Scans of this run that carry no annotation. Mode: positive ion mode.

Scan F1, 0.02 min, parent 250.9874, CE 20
196.966, 59% / 223.975, 100% / 241.988, 96% / 250.988, 45%

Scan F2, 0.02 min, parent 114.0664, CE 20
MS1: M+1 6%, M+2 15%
70.066, 100% / 114.066, 95%

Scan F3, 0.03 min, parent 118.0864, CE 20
72.080, 100%

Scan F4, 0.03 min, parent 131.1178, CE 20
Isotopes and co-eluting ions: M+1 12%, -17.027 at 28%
86.097, 100%

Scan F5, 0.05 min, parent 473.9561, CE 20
473.956, 100%

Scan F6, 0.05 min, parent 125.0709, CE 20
125.072, 100%

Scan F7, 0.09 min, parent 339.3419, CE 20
90.055, 100%

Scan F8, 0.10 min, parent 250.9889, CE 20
196.965, 62% / 223.976, 98% / 241.988, 100% / 250.987, 35%

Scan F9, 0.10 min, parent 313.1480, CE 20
91.055, 100% / 149.024, 33% / 311.200, 21%

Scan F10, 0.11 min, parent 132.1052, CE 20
86.097, 100%

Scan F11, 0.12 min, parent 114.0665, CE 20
70.066, 100% / 114.067, 98%

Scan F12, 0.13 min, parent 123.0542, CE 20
122.096, 100%

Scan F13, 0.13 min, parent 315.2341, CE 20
91.055, 100% / 149.023, 29% / 315.232, 23%

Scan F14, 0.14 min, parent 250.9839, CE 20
196.965, 49% / 223.975, 100% / 241.987, 87%

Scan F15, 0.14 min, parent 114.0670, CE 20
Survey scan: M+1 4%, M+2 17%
70.065, 71% / 114.066, 100%

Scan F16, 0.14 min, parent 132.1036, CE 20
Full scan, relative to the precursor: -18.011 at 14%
86.096, 100%

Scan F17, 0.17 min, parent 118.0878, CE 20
72.081, 100%

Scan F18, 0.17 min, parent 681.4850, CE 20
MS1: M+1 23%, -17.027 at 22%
607.394, 25% / 663.453, 100% / 664.457, 48% / 665.459, 11%

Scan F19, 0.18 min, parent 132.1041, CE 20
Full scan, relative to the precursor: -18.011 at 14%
86.097, 100% / 89.071, 19%

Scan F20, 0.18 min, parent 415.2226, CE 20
119.085, 100% / 135.079, 45%

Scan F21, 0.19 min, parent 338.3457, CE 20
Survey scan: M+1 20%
71.085, 73% / 90.056, 84% / 338.342, 100%

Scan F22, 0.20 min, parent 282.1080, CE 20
73.029, 100%

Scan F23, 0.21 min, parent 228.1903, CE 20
95.086, 100%

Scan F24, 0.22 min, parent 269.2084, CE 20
223.976, 72% / 241.987, 65% / 250.987, 100% / 251.983, 37%

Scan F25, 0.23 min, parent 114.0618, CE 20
70.064, 100%

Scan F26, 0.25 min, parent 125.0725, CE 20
125.071, 100%

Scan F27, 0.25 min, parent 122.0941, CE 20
122.096, 100%

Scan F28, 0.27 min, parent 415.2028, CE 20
119.085, 100% / 135.080, 19%

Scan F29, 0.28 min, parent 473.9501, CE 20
464.955, 100%

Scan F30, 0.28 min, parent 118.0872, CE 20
72.081, 100%

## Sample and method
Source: Homo sapiens
Instrument: Bruker Impact II QqTOF
Preparation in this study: Serum extracted with methanol and methyl tert-butyl ether, polar phase reconstituted in acetonitrile/water; HILIC (SeQuant ZIC-pHILIC) LC-MS/MS on Bruker Impact II QqTOF, data-dependent acquisition, positive mode.
Method: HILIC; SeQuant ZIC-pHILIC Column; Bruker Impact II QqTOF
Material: serum
Clinical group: compensated NAFLD-related cirrhosis
This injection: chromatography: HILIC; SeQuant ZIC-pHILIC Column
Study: Cirrhosis-related metabolomics study
